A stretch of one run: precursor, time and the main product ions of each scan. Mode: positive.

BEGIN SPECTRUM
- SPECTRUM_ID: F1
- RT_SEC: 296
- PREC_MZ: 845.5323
mz 184.071 abund 3
mz 269.231 abund 2
mz 361.270 abund 9
mz 363.292 abund 28
mz 385.271 abund 17
mz 387.286 abund 11
mz 387.305 abund 3
mz 413.273 abund 3
mz 455.305 abund 2
mz 455.323 abund 3
mz 509.269 abund 3
mz 585.484 abund 2
mz 662.449 abund 2
mz 662.484 abund 2
mz 673.507 abund 3
mz 786.478 abund 3
mz 787.552 abund 3
mz 787.609 abund 2
mz 809.534 abund 3
mz 827.513 abund 5
mz 827.542 abund 3
mz 845.524 abund 100
END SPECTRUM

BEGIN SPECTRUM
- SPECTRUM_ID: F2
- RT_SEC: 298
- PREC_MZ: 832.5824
mz 184.071 abund 14
mz 361.273 abund 10
mz 383.329 abund 14
mz 413.264 abund 22
mz 414.271 abund 18
mz 441.280 abund 4
mz 441.303 abund 8
mz 442.295 abund 18
mz 591.432 abund 4
mz 602.370 abund 13
mz 609.502 abund 4
mz 645.432 abund 5
mz 647.503 abund 100
mz 649.524 abund 25
mz 691.516 abund 9
mz 772.475 abund 9
mz 773.507 abund 62
mz 774.557 abund 83
mz 789.494 abund 6
mz 814.529 abund 10
END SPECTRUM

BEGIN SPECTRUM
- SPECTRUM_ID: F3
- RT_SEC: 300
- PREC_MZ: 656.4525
mz 119.085 abund 18
mz 266.169 abund 7
mz 467.367 abund 10
mz 597.379 abund 9
mz 639.321 abund 10
mz 639.428 abund 100
END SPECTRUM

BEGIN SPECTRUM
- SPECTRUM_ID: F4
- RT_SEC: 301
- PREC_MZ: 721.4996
mz 101.106 abund 11
mz 184.073 abund 10
mz 285.231 abund 3
mz 311.259 abund 23
mz 313.139 abund 4
mz 313.272 abund 34
mz 339.287 abund 8
mz 385.301 abund 6
mz 391.280 abund 4
mz 443.321 abund 3
mz 467.375 abund 5
mz 535.477 abund 4
mz 536.473 abund 18
mz 606.558 abund 10
mz 617.203 abund 6
mz 661.472 abund 3
mz 663.496 abund 5
mz 663.526 abund 4
mz 685.484 abund 5
mz 703.494 abund 8
mz 703.568 abund 6
mz 721.490 abund 100
END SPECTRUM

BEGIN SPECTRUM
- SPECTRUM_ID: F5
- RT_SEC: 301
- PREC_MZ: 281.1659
mz 121.027 abund 5
mz 149.022 abund 56
mz 150.026 abund 81
mz 151.028 abund 100
mz 206.087 abund 9
mz 207.093 abund 18
mz 281.167 abund 23
END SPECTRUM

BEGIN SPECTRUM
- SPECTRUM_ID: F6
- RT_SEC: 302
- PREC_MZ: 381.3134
mz 102.128 abund 26
mz 103.130 abund 8
mz 145.100 abund 3
mz 155.080 abund 4
mz 173.094 abund 38
mz 187.106 abund 2
mz 196.127 abund 3
mz 197.132 abund 4
mz 251.054 abund 2
mz 298.152 abund 2
mz 340.356 abund 5
mz 364.326 abund 2
mz 381.314 abund 100
END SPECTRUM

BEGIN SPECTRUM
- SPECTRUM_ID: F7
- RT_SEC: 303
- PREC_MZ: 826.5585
mz 184.071 abund 17
mz 325.273 abund 33
mz 339.287 abund 7
mz 373.276 abund 8
mz 387.288 abund 30
mz 391.278 abund 8
mz 419.314 abund 5
mz 549.487 abund 100
mz 643.530 abund 6
mz 767.522 abund 8
mz 791.498 abund 4
mz 808.584 abund 32
mz 809.528 abund 29
END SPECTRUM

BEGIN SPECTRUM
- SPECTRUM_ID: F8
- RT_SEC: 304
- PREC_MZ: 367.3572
mz 88.113 abund 100
mz 89.115 abund 40
mz 285.297 abund 7
mz 322.317 abund 6
mz 335.336 abund 4
END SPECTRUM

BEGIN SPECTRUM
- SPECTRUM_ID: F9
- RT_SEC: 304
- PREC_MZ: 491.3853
mz 59.062 abund 24
mz 100.109 abund 2
mz 101.108 abund 7
mz 177.081 abund 1
mz 250.065 abund 1
mz 267.028 abund 2
mz 357.297 abund 13
mz 362.183 abund 4
mz 418.259 abund 5
mz 438.322 abund 3
mz 473.365 abund 1
mz 474.273 abund 2
mz 474.295 abund 1
mz 474.313 abund 9
mz 491.388 abund 100
END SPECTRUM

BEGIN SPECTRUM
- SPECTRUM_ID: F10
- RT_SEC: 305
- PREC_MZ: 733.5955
mz 184.072 abund 38
mz 301.138 abund 13
mz 455.307 abund 32
mz 548.479 abund 31
mz 592.487 abund 9
mz 616.171 abund 8
mz 616.193 abund 8
mz 674.239 abund 4
mz 675.542 abund 100
END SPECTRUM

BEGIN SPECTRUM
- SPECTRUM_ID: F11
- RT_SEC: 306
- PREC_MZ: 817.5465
mz 163.111 abund 5
mz 219.173 abund 13
mz 470.234 abund 6
mz 526.289 abund 4
mz 576.274 abund 12
mz 632.334 abund 21
mz 688.394 abund 59
mz 744.453 abund 18
mz 800.511 abund 7
mz 800.542 abund 3
mz 817.544 abund 100
END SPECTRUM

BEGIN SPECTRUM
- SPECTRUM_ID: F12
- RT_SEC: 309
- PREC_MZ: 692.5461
mz 184.072 abund 27
mz 301.139 abund 32
mz 302.143 abund 24
mz 308.199 abund 5
mz 385.280 abund 11
mz 413.265 abund 65
mz 414.268 abund 100
mz 551.438 abund 4
mz 577.516 abund 66
mz 675.341 abund 7
mz 675.498 abund 5
END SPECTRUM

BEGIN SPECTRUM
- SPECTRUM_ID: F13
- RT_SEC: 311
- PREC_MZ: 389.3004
mz 77.037 abund 4
mz 81.071 abund 4
mz 111.040 abund 9
mz 111.096 abund 7
mz 112.050 abund 4
mz 119.082 abund 4
mz 129.050 abund 6
mz 130.059 abund 8
mz 145.099 abund 4
mz 149.023 abund 11
mz 175.146 abund 4
mz 181.061 abund 3
mz 242.175 abund 4
mz 259.188 abund 7
mz 345.026 abund 4
mz 354.328 abund 8
mz 354.345 abund 11
mz 372.112 abund 4
mz 372.192 abund 5
mz 372.225 abund 9
mz 372.319 abund 33
mz 389.299 abund 100
END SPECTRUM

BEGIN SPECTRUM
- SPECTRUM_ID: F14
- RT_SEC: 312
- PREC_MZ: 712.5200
mz 184.072 abund 19
mz 523.471 abund 72
mz 695.480 abund 6
mz 712.524 abund 100
END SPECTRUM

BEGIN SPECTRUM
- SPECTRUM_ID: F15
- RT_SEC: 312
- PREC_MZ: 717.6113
mz 184.073 abund 54
mz 185.075 abund 4
mz 717.609 abund 100
END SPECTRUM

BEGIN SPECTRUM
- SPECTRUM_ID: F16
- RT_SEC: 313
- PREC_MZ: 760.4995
mz 184.072 abund 23
mz 575.503 abund 6
mz 701.556 abund 11
mz 702.561 abund 100
END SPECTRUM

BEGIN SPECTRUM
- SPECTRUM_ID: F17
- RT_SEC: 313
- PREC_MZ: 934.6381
mz 415.177 abund 5
mz 471.239 abund 6
mz 527.299 abund 9
mz 563.223 abund 2
mz 581.237 abund 5
mz 583.361 abund 1
mz 619.289 abund 3
mz 637.304 abund 8
mz 639.424 abund 2
mz 675.354 abund 7
mz 693.367 abund 11
mz 731.416 abund 10
mz 749.426 abund 22
mz 787.486 abund 2
mz 805.494 abund 7
mz 843.533 abund 2
mz 861.547 abund 1
mz 861.580 abund 1
mz 899.620 abund 1
mz 917.617 abund 1
mz 934.640 abund 100
END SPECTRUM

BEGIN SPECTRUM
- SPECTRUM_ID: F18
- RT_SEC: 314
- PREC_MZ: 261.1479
mz 88.113 abund 13
mz 98.974 abund 100
mz 99.979 abund 36
mz 121.068 abund 10
mz 140.002 abund 28
mz 141.003 abund 8
mz 159.030 abund 12
mz 159.995 abund 8
mz 160.033 abund 20
mz 178.054 abund 17
mz 200.059 abund 13
mz 226.177 abund 19
END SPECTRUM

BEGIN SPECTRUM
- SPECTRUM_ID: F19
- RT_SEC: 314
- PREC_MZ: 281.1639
mz 121.028 abund 4
mz 123.035 abund 4
mz 149.023 abund 57
mz 150.026 abund 82
mz 151.027 abund 100
mz 205.083 abund 5
mz 206.089 abund 9
mz 207.090 abund 21
mz 281.165 abund 27
END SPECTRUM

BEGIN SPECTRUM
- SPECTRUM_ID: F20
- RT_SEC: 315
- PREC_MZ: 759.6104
mz 184.072 abund 24
mz 574.494 abund 8
mz 701.558 abund 100
END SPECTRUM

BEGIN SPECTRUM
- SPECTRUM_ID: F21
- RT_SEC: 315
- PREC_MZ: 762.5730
mz 184.072 abund 16
mz 704.521 abund 100
mz 762.574 abund 22
END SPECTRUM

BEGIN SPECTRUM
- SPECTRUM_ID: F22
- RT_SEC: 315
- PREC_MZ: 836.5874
mz 184.071 abund 15
mz 576.504 abund 10
mz 778.538 abund 100
mz 836.589 abund 56
END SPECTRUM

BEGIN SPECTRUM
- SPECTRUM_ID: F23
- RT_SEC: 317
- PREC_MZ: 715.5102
mz 184.071 abund 33
mz 363.183 abund 5
mz 419.227 abund 4
mz 420.237 abund 5
mz 475.297 abund 4
mz 521.448 abund 4
mz 543.437 abund 5
mz 667.426 abund 10
mz 698.459 abund 25
mz 704.524 abund 100
mz 705.525 abund 14
END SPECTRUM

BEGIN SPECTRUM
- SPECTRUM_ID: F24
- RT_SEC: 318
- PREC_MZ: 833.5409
mz 163.109 abund 2
mz 179.105 abund 10
mz 217.156 abund 4
mz 219.172 abund 30
mz 235.168 abund 10
mz 260.161 abund 3
mz 346.174 abund 5
mz 362.169 abund 7
mz 552.333 abund 3
mz 564.341 abund 14
mz 592.256 abund 2
mz 603.529 abund 3
mz 648.330 abund 5
mz 648.503 abund 4
mz 686.389 abund 2
mz 743.450 abund 2
mz 770.518 abund 2
mz 775.585 abund 2
mz 782.508 abund 5
mz 798.514 abund 6
mz 799.512 abund 5
mz 833.544 abund 100
END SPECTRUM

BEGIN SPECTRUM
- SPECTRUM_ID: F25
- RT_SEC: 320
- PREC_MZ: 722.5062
mz 102.130 abund 1
mz 184.071 abund 3
mz 264.270 abund 1
mz 359.252 abund 1
mz 361.273 abund 8
mz 362.245 abund 18
mz 364.265 abund 2
mz 537.485 abund 19
mz 549.479 abund 1
mz 550.490 abund 10
mz 621.357 abund 1
mz 704.505 abund 3
mz 722.506 abund 100
END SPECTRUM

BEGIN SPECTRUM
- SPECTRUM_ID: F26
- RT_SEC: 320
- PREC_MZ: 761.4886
mz 219.174 abund 8
mz 325.270 abund 5
mz 575.503 abund 11
mz 576.504 abund 100
END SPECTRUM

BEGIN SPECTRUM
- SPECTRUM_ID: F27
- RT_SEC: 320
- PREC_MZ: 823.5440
mz 339.290 abund 73
mz 387.289 abund 54
mz 624.504 abund 14
mz 638.548 abund 5
mz 651.538 abund 5
mz 805.542 abund 3
mz 823.539 abund 100
END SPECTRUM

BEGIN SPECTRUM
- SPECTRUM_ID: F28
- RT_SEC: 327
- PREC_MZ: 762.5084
mz 184.073 abund 21
mz 575.505 abund 13
mz 576.507 abund 19
mz 577.512 abund 100
mz 621.546 abund 8
mz 704.522 abund 86
END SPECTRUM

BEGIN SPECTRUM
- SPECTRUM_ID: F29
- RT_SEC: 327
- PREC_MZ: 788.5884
mz 184.073 abund 14
mz 599.503 abund 12
mz 730.537 abund 100
mz 788.588 abund 19
END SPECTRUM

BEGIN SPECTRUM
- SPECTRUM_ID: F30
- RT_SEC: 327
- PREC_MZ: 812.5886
mz 184.073 abund 12
mz 626.519 abund 6
mz 627.525 abund 31
mz 754.538 abund 100
END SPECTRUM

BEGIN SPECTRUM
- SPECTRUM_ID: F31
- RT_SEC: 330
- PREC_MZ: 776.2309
mz 207.032 abund 4
mz 223.064 abund 9
mz 266.998 abund 10
mz 281.052 abund 26
mz 297.083 abund 9
mz 341.018 abund 23
mz 355.070 abund 54
mz 371.102 abund 55
mz 389.112 abund 4
mz 415.035 abund 4
mz 429.090 abund 32
mz 445.121 abund 33
mz 503.108 abund 22
mz 519.140 abund 8
mz 593.453 abund 6
mz 717.446 abund 6
mz 718.540 abund 4
mz 741.196 abund 23
mz 776.232 abund 100
END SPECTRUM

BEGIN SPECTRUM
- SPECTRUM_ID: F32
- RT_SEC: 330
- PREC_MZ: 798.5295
mz 149.022 abund 7
mz 184.072 abund 9
mz 279.156 abund 5
mz 313.276 abund 10
mz 391.284 abund 33
mz 599.503 abund 100
mz 613.518 abund 15
mz 657.540 abund 4
mz 711.421 abund 7
END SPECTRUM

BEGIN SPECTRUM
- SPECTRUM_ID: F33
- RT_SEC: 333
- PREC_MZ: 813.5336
mz 184.073 abund 18
mz 625.515 abund 7
mz 626.519 abund 18
mz 627.528 abund 18
mz 628.524 abund 72
mz 672.510 abund 6
mz 672.590 abund 4
mz 730.536 abund 10
mz 754.524 abund 5
mz 755.538 abund 100
mz 795.615 abund 11
END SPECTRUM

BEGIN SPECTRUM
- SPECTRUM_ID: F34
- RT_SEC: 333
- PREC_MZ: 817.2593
mz 59.063 abund 7
mz 179.105 abund 7
mz 184.073 abund 11
mz 219.175 abund 17
mz 313.274 abund 27
mz 314.277 abund 21
mz 339.288 abund 53
mz 340.292 abund 51
mz 363.289 abund 48
mz 364.292 abund 48
mz 389.304 abund 20
mz 390.309 abund 25
mz 626.520 abund 6
mz 627.523 abund 4
mz 628.533 abund 18
mz 730.538 abund 66
mz 744.466 abund 5
mz 764.528 abund 3
mz 782.535 abund 18
mz 800.548 abund 86
mz 817.258 abund 100
END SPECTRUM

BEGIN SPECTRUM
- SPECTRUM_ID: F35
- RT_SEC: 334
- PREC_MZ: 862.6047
mz 184.072 abund 10
mz 602.524 abund 4
mz 804.553 abund 100
mz 862.602 abund 35
END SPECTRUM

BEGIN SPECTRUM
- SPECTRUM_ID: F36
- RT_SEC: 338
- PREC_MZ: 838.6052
mz 184.073 abund 12
mz 653.540 abund 6
mz 780.553 abund 100
mz 838.603 abund 23
END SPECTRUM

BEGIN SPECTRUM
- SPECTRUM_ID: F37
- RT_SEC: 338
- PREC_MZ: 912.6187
mz 184.073 abund 10
mz 635.539 abund 48
mz 854.572 abund 100
mz 895.576 abund 17
mz 912.623 abund 38
END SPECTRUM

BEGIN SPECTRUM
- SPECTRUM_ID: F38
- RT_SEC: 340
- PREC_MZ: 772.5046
mz 184.074 abund 100
mz 235.072 abund 9
mz 315.274 abund 8
mz 355.073 abund 6
mz 361.276 abund 13
mz 427.697 abund 7
mz 433.225 abund 7
mz 502.294 abund 22
mz 548.473 abund 8
mz 587.499 abund 35
mz 587.524 abund 12
mz 631.522 abund 15
mz 631.554 abund 13
mz 657.522 abund 7
mz 713.475 abund 17
mz 714.533 abund 23
mz 754.543 abund 14
mz 754.574 abund 7
mz 754.596 abund 7
mz 755.504 abund 11
mz 755.577 abund 7
mz 756.521 abund 22
END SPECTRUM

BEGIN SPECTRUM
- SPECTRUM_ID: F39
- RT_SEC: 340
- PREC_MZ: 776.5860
mz 184.073 abund 9
mz 339.290 abund 99
mz 340.293 abund 100
mz 604.536 abund 6
mz 718.537 abund 56
mz 758.536 abund 8
END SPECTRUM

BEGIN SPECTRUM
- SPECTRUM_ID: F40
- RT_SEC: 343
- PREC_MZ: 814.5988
mz 184.071 abund 14
mz 673.501 abund 5
mz 756.545 abund 100
END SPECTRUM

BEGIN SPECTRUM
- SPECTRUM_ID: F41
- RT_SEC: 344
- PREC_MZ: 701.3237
mz 184.071 abund 100
mz 560.485 abund 36
mz 683.581 abund 20
END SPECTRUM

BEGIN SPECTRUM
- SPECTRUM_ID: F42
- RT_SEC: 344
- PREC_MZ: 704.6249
mz 125.000 abund 10
mz 184.073 abund 100
mz 184.962 abund 6
mz 185.075 abund 45
mz 686.566 abund 23
mz 702.333 abund 9
END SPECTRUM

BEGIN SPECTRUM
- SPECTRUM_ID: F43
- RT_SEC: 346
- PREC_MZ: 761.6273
mz 184.073 abund 23
mz 703.574 abund 100
mz 761.623 abund 16
END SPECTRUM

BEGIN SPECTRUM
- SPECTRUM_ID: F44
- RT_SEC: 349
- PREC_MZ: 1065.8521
mz 184.073 abund 15
mz 666.484 abund 12
mz 703.574 abund 100
mz 704.579 abund 21
mz 725.556 abund 63
mz 726.558 abund 14
mz 1065.844 abund 22
END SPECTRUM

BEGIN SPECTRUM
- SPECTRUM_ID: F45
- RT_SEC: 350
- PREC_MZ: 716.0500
mz 184.073 abund 100
mz 542.489 abund 4
mz 574.490 abund 5
mz 575.495 abund 15
mz 666.485 abund 8
mz 703.576 abund 15
mz 704.577 abund 4
mz 706.533 abund 46
mz 707.539 abund 38
mz 708.544 abund 19
END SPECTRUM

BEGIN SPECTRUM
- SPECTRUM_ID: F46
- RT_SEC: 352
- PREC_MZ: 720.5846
mz 184.073 abund 29
mz 185.076 abund 3
mz 336.230 abund 5
mz 385.274 abund 13
mz 579.476 abund 3
mz 720.578 abund 100
END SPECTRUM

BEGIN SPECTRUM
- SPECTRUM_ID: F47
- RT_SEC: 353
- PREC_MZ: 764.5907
mz 184.073 abund 22
mz 577.518 abund 10
mz 578.522 abund 12
mz 579.526 abund 56
mz 623.504 abund 23
mz 706.537 abund 100
END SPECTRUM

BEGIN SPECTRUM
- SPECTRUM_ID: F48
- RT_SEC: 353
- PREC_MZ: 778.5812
mz 184.072 abund 11
mz 593.570 abund 47
mz 595.471 abund 3
mz 719.459 abund 3
mz 778.574 abund 100
END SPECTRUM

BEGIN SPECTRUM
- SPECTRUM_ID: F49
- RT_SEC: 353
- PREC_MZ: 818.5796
mz 184.073 abund 14
mz 219.173 abund 2
mz 220.178 abund 1
mz 337.273 abund 1
mz 339.290 abund 13
mz 365.304 abund 14
mz 367.321 abund 1
mz 526.299 abund 1
mz 629.547 abund 2
mz 689.394 abund 1
mz 732.531 abund 1
mz 733.561 abund 1
mz 759.478 abund 1
mz 765.544 abund 1
mz 783.554 abund 2
mz 801.561 abund 6
mz 818.569 abund 100
END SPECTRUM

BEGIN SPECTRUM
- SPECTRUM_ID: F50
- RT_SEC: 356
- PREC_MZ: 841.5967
mz 184.072 abund 12
mz 185.076 abund 2
mz 651.526 abund 1
mz 654.545 abund 1
mz 656.548 abund 1
mz 656.571 abund 2
mz 756.553 abund 1
mz 782.570 abund 1
mz 783.575 abund 11
mz 823.666 abund 1
mz 841.609 abund 100
END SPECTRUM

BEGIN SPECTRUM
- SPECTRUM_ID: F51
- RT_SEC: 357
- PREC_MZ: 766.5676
mz 184.073 abund 22
mz 577.518 abund 56
mz 625.512 abund 2
mz 749.526 abund 5
mz 766.574 abund 100
END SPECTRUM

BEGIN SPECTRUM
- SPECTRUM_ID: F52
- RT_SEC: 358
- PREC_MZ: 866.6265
mz 184.073 abund 13
mz 807.564 abund 1
mz 808.574 abund 16
mz 866.626 abund 100
END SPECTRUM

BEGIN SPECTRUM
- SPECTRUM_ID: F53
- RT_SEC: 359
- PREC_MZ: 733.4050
mz 124.999 abund 9
mz 184.072 abund 100
mz 185.075 abund 47
mz 731.215 abund 15
END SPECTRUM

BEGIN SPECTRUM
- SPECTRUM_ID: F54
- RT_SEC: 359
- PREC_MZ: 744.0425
mz 184.073 abund 100
mz 571.475 abund 8
mz 572.475 abund 8
mz 695.458 abund 10
mz 696.462 abund 10
mz 732.550 abund 69
mz 733.561 abund 74
mz 734.562 abund 8
mz 744.042 abund 13
END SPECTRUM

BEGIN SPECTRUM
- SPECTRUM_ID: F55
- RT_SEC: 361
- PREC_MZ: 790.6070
mz 184.073 abund 15
mz 605.542 abund 14
mz 649.519 abund 7
mz 732.554 abund 100
END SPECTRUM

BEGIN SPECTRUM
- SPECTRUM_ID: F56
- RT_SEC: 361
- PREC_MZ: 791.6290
mz 184.073 abund 14
mz 606.544 abund 6
mz 650.523 abund 8
mz 732.553 abund 9
mz 733.557 abund 100
END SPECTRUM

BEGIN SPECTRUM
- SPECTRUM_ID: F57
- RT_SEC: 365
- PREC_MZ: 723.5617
mz 184.072 abund 24
mz 185.075 abund 10
mz 186.077 abund 6
mz 336.228 abund 5
mz 361.272 abund 50
mz 362.273 abund 100
mz 363.246 abund 33
mz 387.291 abund 9
mz 388.294 abund 14
mz 485.291 abund 5
mz 582.494 abund 41
mz 705.507 abund 6
END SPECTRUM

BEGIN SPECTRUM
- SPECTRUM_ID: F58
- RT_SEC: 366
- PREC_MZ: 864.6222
mz 184.071 abund 14
mz 522.518 abund 18
mz 540.535 abund 47
mz 679.566 abund 100
mz 723.530 abund 14
mz 782.565 abund 6
mz 782.596 abund 4
mz 806.569 abund 75
mz 807.570 abund 5
END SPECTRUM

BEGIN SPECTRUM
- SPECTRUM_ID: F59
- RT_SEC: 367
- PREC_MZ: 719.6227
mz 184.073 abund 100
mz 185.076 abund 27
mz 186.077 abund 12
mz 701.589 abund 5
END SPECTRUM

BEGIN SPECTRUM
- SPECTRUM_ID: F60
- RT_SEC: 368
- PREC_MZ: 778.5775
mz 184.074 abund 34
mz 593.551 abund 30
mz 637.519 abund 25
mz 720.552 abund 69
mz 758.569 abund 86
mz 778.574 abund 100
END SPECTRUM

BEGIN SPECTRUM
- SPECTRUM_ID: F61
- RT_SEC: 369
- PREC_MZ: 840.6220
mz 184.073 abund 11
mz 653.546 abund 11
mz 654.553 abund 15
mz 655.556 abund 78
mz 782.570 abund 100
END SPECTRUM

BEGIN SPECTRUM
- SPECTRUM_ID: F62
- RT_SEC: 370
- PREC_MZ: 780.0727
mz 184.073 abund 13
mz 575.502 abund 8
mz 591.535 abund 37
mz 597.483 abund 33
mz 639.557 abund 100
mz 721.478 abund 46
mz 722.562 abund 7
mz 758.570 abund 8
mz 759.573 abund 14
mz 760.575 abund 7
END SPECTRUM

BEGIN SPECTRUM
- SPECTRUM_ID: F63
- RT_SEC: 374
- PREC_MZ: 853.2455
mz 653.556 abund 8
mz 654.551 abund 100
mz 668.575 abund 9
mz 853.247 abund 25
END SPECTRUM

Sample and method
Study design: Macrophages from wild type and RAGE knockout mice were left untreated or exposed to BSA control, palmitate plus oleate, or conditioned media from adipocytes treated with BSA or palmitate plus oleate. The study examines how fatty acids and genotype affect macrophage lipid levels, with 4 replicates per group.
This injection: method: QTOF positive mode; run type: pooled QC
Data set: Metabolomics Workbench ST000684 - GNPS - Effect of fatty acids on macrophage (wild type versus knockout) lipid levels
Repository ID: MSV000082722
